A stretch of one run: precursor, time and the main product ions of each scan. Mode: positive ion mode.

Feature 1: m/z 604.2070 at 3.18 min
m/z: 148.0543, 168.0760, 185.0776, 199.0373, 232.8903, 286.0323, 329.1107, 333.1041, 350.8734, 375.0324, 401.0818, 422.2225, 479.1670, 498.9532, 516.2268, 551.2172, 602.5896, 604.2095
Abund: 26, 26, 21, 26, 26, 22, 27, 27, 34, 21, 25, 25, 23, 23, 26, 28, 28, 100

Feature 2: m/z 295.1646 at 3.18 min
m/z: 185.0911, 199.0821, 207.2221, 227.0750, 233.1907, 237.2793, 239.1478, 246.9793, 247.0949, 250.1730, 273.0312, 273.9254, 279.1617, 295.1675
Abund: 44, 49, 5, 62, 29, 52, 40, 53, 20, 35, 32, 39, 46, 100

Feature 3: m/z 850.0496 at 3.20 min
m/z: 142.9352, 153.0250, 204.0891, 205.0530, 211.1004, 309.1238, 310.0192, 319.9398, 339.9417, 420.0564, 573.5331, 580.7827, 684.0902, 714.8552, 763.8915, 807.9946, 809.1168, 834.0504
Abund: 46, 39, 48, 43, 39, 39, 45, 38, 56, 46, 46, 39, 43, 43, 48, 100, 39, 41

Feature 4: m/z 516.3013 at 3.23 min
m/z: 101.0590, 131.0712, 140.0880, 155.0705, 173.0896, 174.0927, 174.9068, 177.1089, 255.0496, 256.9216, 283.1953, 326.1962, 372.2391, 442.2453, 481.1144, 481.2566, 482.2703, 516.2941
Abund: 31, 29, 40, 30, 56, 41, 44, 31, 35, 29, 37, 32, 32, 29, 33, 38, 31, 100

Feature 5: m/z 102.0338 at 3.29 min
m/z: 79.0173, 88.0235, 88.0644, 97.0287
Abund: 35, 56, 5, 100

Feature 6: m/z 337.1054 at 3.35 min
m/z: 151.0959, 201.1125, 227.1261, 239.0188, 241.0330, 244.1913, 249.1053, 314.9072, 318.2000, 335.2302, 337.1092
Abund: 25, 25, 22, 32, 32, 18, 14, 23, 23, 23, 100

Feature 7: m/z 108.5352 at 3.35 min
m/z: 91.3337, 95.9824, 96.2553, 97.5115, 98.5111
Abund: 2, 26, 7, 26, 100

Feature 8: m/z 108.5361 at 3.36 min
m/z: 78.0009, 87.0043, 96.0097, 98.0127
Abund: 100, 100, 95, 79

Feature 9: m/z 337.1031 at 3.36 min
m/z: 142.9685, 153.1259, 160.1339, 217.9630, 278.1829, 279.0555, 320.2884, 324.9085, 327.1627, 335.1136, 337.1022
Abund: 36, 11, 47, 18, 43, 47, 35, 34, 15, 35, 100

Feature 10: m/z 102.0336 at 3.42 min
m/z: 79.0173, 88.0212, 97.0281, 102.0325
Abund: 51, 100, 70, 51

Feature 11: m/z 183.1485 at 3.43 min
m/z: 113.9648, 123.0456, 123.0665, 125.9825, 141.9813, 142.9589, 147.9939, 148.9774, 154.0670, 156.1406, 157.1443, 159.9677, 162.0514, 164.1179
Abund: 43, 34, 55, 38, 32, 25, 4, 23, 39, 21, 37, 100, 27, 35

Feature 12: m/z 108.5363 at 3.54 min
m/z: 87.0024, 89.5049, 97.5151, 98.5121, 100.3866
Abund: 39, 48, 71, 100, 42

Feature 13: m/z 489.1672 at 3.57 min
m/z: 123.0677, 147.0162, 249.0614, 251.0787, 252.0822, 269.0974, 273.0677, 274.0709, 291.0826, 292.0789, 349.7314, 352.0438, 361.1191, 362.1297, 401.2892, 427.1470, 447.1290, 489.1630
Abund: 27, 16, 13, 100, 17, 26, 13, 26, 15, 16, 18, 18, 25, 16, 25, 13, 17, 56

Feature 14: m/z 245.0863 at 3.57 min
m/z: 98.9874, 119.0803, 145.0176, 159.0691, 163.0222, 167.0006, 181.0353, 181.0622, 183.1679, 205.0075, 245.0847
Abund: 27, 18, 30, 22, 13, 11, 16, 100, 8, 18, 48

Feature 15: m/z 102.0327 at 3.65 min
m/z: 78.0554, 88.0223, 88.3782, 88.5221, 90.5280, 90.7126, 90.8073, 97.0292, 99.5318
Abund: 45, 100, 15, 41, 35, 13, 11, 47, 90

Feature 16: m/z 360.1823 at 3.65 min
m/z: 94.0351, 105.0322, 141.0285, 141.0898, 162.9182, 163.0737, 168.9691, 234.0600, 238.0181, 249.1524, 251.0702, 251.1615, 258.0509, 289.0258, 314.1528, 319.1937, 343.0829, 355.2289
Abund: 28, 35, 38, 27, 44, 100, 41, 26, 28, 29, 34, 42, 32, 42, 40, 32, 36, 27

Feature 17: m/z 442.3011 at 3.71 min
m/z: 85.0616, 103.0777, 105.0811, 129.0977, 133.0845, 147.1027, 173.1123, 191.1274, 217.1391, 242.9936, 249.1617, 279.1519, 406.4745, 409.1160, 425.2785, 426.2781, 440.2617, 442.3018
Abund: 10, 27, 9, 10, 20, 15, 17, 11, 10, 11, 11, 9, 12, 9, 20, 10, 10, 100

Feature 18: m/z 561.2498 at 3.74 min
m/z: 140.0696, 167.0700, 209.0836, 217.1597, 245.1522, 263.1242, 268.9899, 277.2157, 291.0063, 327.1161, 382.1263, 428.2200, 513.1290, 523.2473, 539.2374, 547.3414, 559.1663, 561.2517
Abund: 75, 26, 29, 39, 38, 30, 38, 26, 40, 34, 26, 32, 41, 26, 38, 34, 31, 100

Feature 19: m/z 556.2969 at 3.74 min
m/z: 95.0537, 100.0483, 140.0664, 183.1061, 211.1497, 217.1112, 220.0725, 223.0938, 261.0388, 261.1320, 295.1547, 433.2162, 434.2097, 461.1850, 463.1038, 474.1850, 523.2973, 539.2704
Abund: 32, 32, 100, 32, 32, 32, 25, 31, 28, 60, 36, 42, 28, 34, 30, 26, 35, 41

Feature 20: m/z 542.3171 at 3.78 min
m/z: 101.0630, 112.1470, 124.0444, 127.0738, 137.0669, 155.0678, 174.0848, 199.1047, 217.1091, 278.8962, 287.1497, 339.2311, 425.1648, 485.1693, 507.9948, 525.2765, 525.3069, 542.3174
Abund: 22, 32, 25, 21, 30, 27, 24, 19, 21, 23, 20, 20, 25, 24, 23, 20, 24, 100

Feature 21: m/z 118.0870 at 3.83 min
m/z: 100.9971, 118.0863
Abund: 9, 100

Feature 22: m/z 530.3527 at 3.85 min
m/z: 87.0395, 103.0706, 129.0173, 134.0856, 135.1004, 147.1039, 173.1174, 272.9525, 302.9719, 321.1143, 374.2130, 377.2224, 401.1417, 464.1180, 502.5432, 515.1572, 518.7595, 530.3542
Abund: 12, 13, 12, 11, 11, 10, 10, 11, 9, 9, 12, 12, 10, 10, 11, 10, 14, 100

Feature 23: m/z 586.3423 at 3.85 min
m/z: 111.0445, 116.0883, 133.0867, 134.9987, 155.0704, 173.0771, 199.0598, 243.0928, 261.1736, 288.9142, 353.7690, 375.1442, 386.0806, 411.3224, 441.3093, 525.0356, 583.2479, 586.3391
Abund: 32, 26, 23, 31, 100, 66, 23, 29, 31, 23, 27, 25, 26, 21, 21, 22, 23, 66

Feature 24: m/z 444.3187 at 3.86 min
m/z: 131.1053, 132.1042, 133.0862, 135.0796, 147.0981, 147.1246, 167.0776, 183.1302, 202.8783, 231.1462, 238.0424, 255.0641, 272.0927, 347.0857, 383.1994, 401.1815, 429.2118, 444.3189
Abund: 34, 31, 34, 34, 32, 34, 43, 36, 60, 42, 32, 36, 56, 38, 39, 42, 40, 100

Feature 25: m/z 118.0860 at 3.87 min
m/z: 87.8705, 115.2566, 118.0882
Abund: 2, 25, 100

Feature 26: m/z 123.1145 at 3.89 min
m/z: 88.0196, 89.8814, 91.0271, 97.0154, 97.0283, 100.0284, 106.0082, 111.0399
Abund: 100, 48, 48, 55, 64, 96, 58, 48

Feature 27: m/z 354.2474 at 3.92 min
m/z: 103.0756, 116.0198, 117.0907, 147.1015, 177.1116, 191.1224, 235.1408, 254.1633, 267.0437, 270.9758, 296.2075, 319.2398, 319.9684, 334.1174, 335.1756, 339.1945, 349.0923, 354.2523
Abund: 100, 35, 36, 82, 28, 33, 34, 31, 27, 26, 30, 26, 28, 33, 29, 42, 26, 94

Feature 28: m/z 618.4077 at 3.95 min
m/z: 103.0767, 129.0873, 133.0839, 177.1100, 232.9147, 251.0732, 272.9460, 291.1656, 305.2009, 335.0955, 359.1700, 365.1281, 371.2311, 494.1429, 558.3814, 584.4872, 613.6049, 618.4028
Abund: 13, 21, 20, 13, 14, 13, 15, 15, 16, 13, 13, 12, 12, 14, 12, 14, 14, 100

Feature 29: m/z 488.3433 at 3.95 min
m/z: 90.9779, 142.1141, 160.0082, 161.9781, 165.0922, 170.8399, 177.0190, 227.1411, 262.1030, 268.9442, 280.9084, 290.8299, 308.1007, 327.1807, 421.1492, 436.8398, 472.3167, 488.3391
Abund: 41, 43, 40, 37, 57, 49, 39, 50, 28, 31, 41, 38, 28, 30, 29, 27, 44, 100

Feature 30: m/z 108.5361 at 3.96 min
m/z: 89.5105, 98.5110, 107.0177
Abund: 40, 100, 33

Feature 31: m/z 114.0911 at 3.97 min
m/z: 96.0786, 114.0922
Abund: 26, 100

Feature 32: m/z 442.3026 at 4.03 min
m/z: 103.0747, 112.9189, 129.1213, 130.0944, 133.0840, 147.0990, 175.0278, 179.1014, 231.1947, 248.9642, 288.2390, 327.1377, 339.0190, 368.2231, 394.9510, 400.8116, 424.2392, 442.2996
Abund: 22, 10, 12, 10, 23, 14, 11, 15, 12, 10, 11, 11, 13, 10, 10, 10, 12, 100

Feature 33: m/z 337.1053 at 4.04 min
m/z: 151.0958, 156.9774, 209.1238, 220.1285, 262.0321, 292.1602, 297.1765, 303.1865, 319.2788, 320.0856, 320.1888, 329.2118, 335.1828, 335.2163
Abund: 73, 44, 71, 57, 8, 71, 74, 26, 100, 56, 37, 68, 78, 24

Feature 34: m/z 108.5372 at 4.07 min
m/z: 89.5011, 90.9437, 96.0106, 98.5113, 106.6478
Abund: 51, 32, 52, 100, 17

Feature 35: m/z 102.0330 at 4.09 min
m/z: 78.9995, 79.0137, 90.5269, 99.5275
Abund: 37, 68, 57, 100

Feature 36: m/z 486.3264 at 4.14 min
m/z: 103.0752, 117.0863, 123.1205, 136.9155, 147.0979, 178.0597, 195.1051, 217.1418, 231.9839, 250.9595, 288.9274, 292.2551, 298.9470, 315.2278, 390.8523, 410.1495, 426.2594, 486.3221
Abund: 17, 20, 20, 20, 16, 25, 23, 20, 16, 20, 19, 21, 19, 22, 17, 17, 19, 100

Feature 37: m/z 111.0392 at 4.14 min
m/z: 74.9724, 80.0277, 99.9846, 100.0316, 107.0237, 108.0173
Abund: 72, 16, 26, 92, 100, 70

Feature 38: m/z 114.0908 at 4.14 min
m/z: 92.0446, 114.0910
Abund: 3, 100

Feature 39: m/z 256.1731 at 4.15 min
m/z: 90.0604, 101.0588, 147.1148, 157.9501, 163.0734, 163.1362, 193.1193, 212.2021, 216.1558, 226.1024, 237.2209, 239.1467, 241.2117, 247.8139
Abund: 8, 44, 30, 4, 100, 21, 6, 47, 15, 34, 18, 68, 26, 4

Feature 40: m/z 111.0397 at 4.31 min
m/z: 74.9742, 90.5234, 96.7454, 99.5340, 101.9121
Abund: 41, 100, 5, 74, 25

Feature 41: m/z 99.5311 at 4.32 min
m/z: 79.0155, 97.0292, 99.5292
Abund: 40, 90, 100

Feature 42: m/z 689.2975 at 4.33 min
m/z: 173.0634, 195.0971, 255.2134, 323.1731, 339.2165, 356.1361, 415.2385, 434.2552, 442.1701, 443.1362, 446.9525, 463.1636, 473.1898, 517.9042, 611.4304, 653.1585, 686.7656, 689.3027
Abund: 22, 37, 26, 23, 22, 21, 24, 27, 24, 32, 20, 25, 22, 23, 26, 25, 22, 100

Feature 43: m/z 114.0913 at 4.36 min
m/z: 99.0269, 114.0912
Abund: 19, 100

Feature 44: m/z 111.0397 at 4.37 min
m/z: 87.0044, 88.0272, 96.0117, 99.0132, 111.0362
Abund: 53, 32, 100, 81, 66

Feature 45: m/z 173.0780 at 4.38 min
m/z: 103.0754, 114.0901, 118.0954, 173.0791
Abund: 5, 40, 27, 100

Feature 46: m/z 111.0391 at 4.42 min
m/z: 79.0191, 87.0006, 99.0162, 108.9492
Abund: 44, 45, 100, 5

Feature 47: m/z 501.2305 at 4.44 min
m/z: 107.9679, 124.0821, 132.1568, 146.0945, 221.1147, 236.0409, 245.1397, 264.1410, 265.1661, 287.8678, 309.0820, 331.1697, 355.0940, 388.8747, 399.1854, 441.2860, 459.1679, 501.2364
Abund: 15, 16, 19, 16, 22, 12, 14, 14, 21, 24, 14, 14, 17, 15, 12, 12, 16, 100

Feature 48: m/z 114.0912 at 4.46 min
m/z: 83.0379, 114.0916
Abund: 15, 100

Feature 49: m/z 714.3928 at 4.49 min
m/z: 133.0908, 173.0834, 174.0770, 177.1129, 217.0996, 262.9920, 263.1371, 287.1464, 327.1376, 371.2656, 389.1804, 419.2299, 527.1879, 530.1451, 627.1118, 672.3388, 708.1055, 714.3846
Abund: 50, 43, 39, 38, 35, 34, 34, 37, 43, 34, 54, 44, 41, 39, 37, 39, 44, 100

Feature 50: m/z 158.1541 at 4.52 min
m/z: 90.9722, 95.0809, 152.0773, 153.0153, 158.1568
Abund: 19, 14, 12, 15, 100

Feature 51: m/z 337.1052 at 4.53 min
m/z: 133.0885, 141.1654, 156.0772, 161.0913, 179.1067, 223.9468, 232.2932, 275.1839, 279.0876, 294.8816, 297.0995, 305.1732, 315.1013, 318.2710, 319.2860, 335.1830, 335.2266, 337.1082
Abund: 17, 28, 5, 22, 31, 30, 11, 9, 29, 19, 26, 19, 11, 22, 22, 31, 28, 100

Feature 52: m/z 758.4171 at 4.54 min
m/z: 133.0863, 155.0720, 173.0609, 175.0909, 177.0508, 221.0675, 243.1239, 316.6912, 329.8687, 349.1926, 371.1967, 415.1454, 468.9702, 549.1194, 601.8731, 685.1362, 703.7009, 758.4070
Abund: 30, 78, 37, 35, 37, 39, 31, 43, 46, 30, 44, 32, 35, 38, 35, 33, 33, 100

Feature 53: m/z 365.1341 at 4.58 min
m/z: 126.8453, 163.0755, 168.9174, 187.0327, 211.0630, 229.0626, 285.8745, 298.9200, 303.0204, 304.9510, 310.2224, 322.0127, 329.1181, 363.1897, 365.1328
Abund: 37, 31, 29, 4, 4, 36, 18, 6, 28, 31, 50, 29, 19, 27, 100

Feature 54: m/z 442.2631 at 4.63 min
m/z: 99.0783, 105.0729, 112.0712, 117.0864, 122.0268, 133.0633, 152.0651, 171.1154, 185.1372, 188.9133, 190.1229, 223.0937, 289.0798, 328.1667, 403.0751, 411.8508, 427.2538, 442.2654
Abund: 21, 23, 25, 24, 23, 27, 27, 26, 27, 22, 25, 23, 23, 25, 21, 21, 26, 100

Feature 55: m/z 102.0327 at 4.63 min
m/z: 90.5234, 99.5306
Abund: 43, 100

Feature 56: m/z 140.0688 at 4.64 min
m/z: 82.0266, 84.9575, 102.9721, 103.9775, 120.0105, 120.9816, 121.0297, 140.0665
Abund: 26, 34, 35, 33, 34, 25, 32, 100

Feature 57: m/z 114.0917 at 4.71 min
m/z: 82.6905, 102.5150, 110.5319, 114.0933
Abund: 7, 24, 15, 100

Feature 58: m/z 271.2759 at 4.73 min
m/z: 97.0625, 103.0754, 164.9288, 182.1685, 183.1706, 201.2028, 206.9362, 235.2018, 242.0990, 247.0888, 254.2458, 255.2458, 271.2778
Abund: 37, 51, 58, 37, 47, 60, 43, 42, 75, 44, 56, 21, 100

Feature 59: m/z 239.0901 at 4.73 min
m/z: 141.0898, 163.0729, 173.1340, 177.1116, 183.1814, 195.1332, 202.9747, 214.9944
Abund: 60, 18, 38, 54, 16, 100, 53, 66

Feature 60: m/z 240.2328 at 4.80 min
m/z: 109.1049, 113.1387, 134.0903, 146.1401, 147.1247, 195.1198, 205.1584, 209.1369, 223.1205, 240.2317
Abund: 14, 18, 20, 30, 24, 23, 9, 32, 17, 100

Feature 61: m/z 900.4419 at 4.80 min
m/z: 129.0535, 155.0012, 173.0844, 235.1164, 262.2060, 342.8178, 365.2604, 365.2992, 366.2936, 381.2369, 433.2102, 434.2346, 541.1641, 605.2986, 649.2912, 739.7570, 897.5876, 900.4435
Abund: 54, 63, 68, 58, 70, 64, 60, 100, 58, 73, 56, 69, 54, 54, 59, 56, 75, 83

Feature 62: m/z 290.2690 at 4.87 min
m/z: 115.1158, 161.0610, 218.2038, 240.9898, 242.2474, 250.9472, 254.2451, 271.2212, 272.2533, 273.1969, 274.2020, 290.2727
Abund: 3, 26, 21, 3, 12, 25, 32, 18, 21, 39, 22, 100

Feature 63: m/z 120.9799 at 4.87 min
m/z: 79.0138, 84.9564, 97.0272, 102.9664, 105.0750, 120.9814
Abund: 37, 72, 100, 96, 66, 58

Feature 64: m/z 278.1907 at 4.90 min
m/z: 80.9463, 85.0865, 90.9722, 96.0896, 105.0689, 117.0692, 148.0714, 191.0780, 192.1015, 206.9590, 220.9344, 227.0662, 233.1332, 269.1594
Abund: 36, 10, 61, 82, 74, 87, 72, 61, 80, 100, 87, 74, 62, 62

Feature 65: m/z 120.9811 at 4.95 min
m/z: 84.9592, 96.0584, 97.0253
Abund: 100, 5, 33

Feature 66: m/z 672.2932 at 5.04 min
m/z: 140.0693, 198.1075, 253.1692, 259.1410, 294.2437, 333.1589, 337.1986, 398.0940, 474.2068, 483.0570, 506.2537, 547.0811, 602.8344, 603.0540, 603.7816, 637.3537, 667.8417, 672.2932
Abund: 100, 88, 66, 71, 53, 73, 71, 71, 63, 75, 71, 68, 62, 63, 58, 62, 90, 63

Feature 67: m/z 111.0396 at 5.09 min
m/z: 79.0138, 87.0043, 88.0231, 97.0284, 99.0111, 101.0670, 111.0383
Abund: 42, 50, 100, 51, 56, 43, 63

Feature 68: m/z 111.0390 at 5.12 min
m/z: 87.0026, 88.0217, 90.0230, 96.0137, 97.0321, 98.1310, 99.0164, 111.0426
Abund: 43, 100, 9, 27, 35, 38, 74, 35

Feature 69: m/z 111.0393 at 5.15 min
m/z: 87.0044, 88.0235, 91.0235, 97.0273, 100.0305, 101.0851, 111.0362
Abund: 100, 41, 85, 48, 41, 22, 45

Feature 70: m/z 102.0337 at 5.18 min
m/z: 79.0174, 88.0223, 97.0292
Abund: 57, 100, 51

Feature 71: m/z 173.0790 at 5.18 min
m/z: 93.0680, 135.1190, 141.9839, 156.9427, 173.0827
Abund: 34, 40, 43, 79, 100

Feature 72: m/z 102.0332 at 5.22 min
m/z: 79.0170, 84.9601, 88.0216, 97.0262, 100.0265
Abund: 100, 35, 95, 52, 45

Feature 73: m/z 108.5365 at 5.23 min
m/z: 90.5216, 98.5149
Abund: 12, 100

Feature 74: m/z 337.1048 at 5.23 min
m/z: 80.9481, 146.0297, 170.8582, 193.0811, 228.8733, 231.0468, 270.9760, 296.9164, 319.2792, 337.1088
Abund: 26, 24, 18, 27, 16, 4, 34, 37, 22, 100

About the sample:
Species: Homo sapiens
MS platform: maXis
Study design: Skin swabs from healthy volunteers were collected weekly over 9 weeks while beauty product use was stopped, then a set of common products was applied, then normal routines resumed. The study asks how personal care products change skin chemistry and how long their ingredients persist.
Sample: time: week 9; clinical group: healthy; material: skin swab, Armpit; treatment: personal products resumed; method: C18 positive ESI, maXis Q-TOF
Study: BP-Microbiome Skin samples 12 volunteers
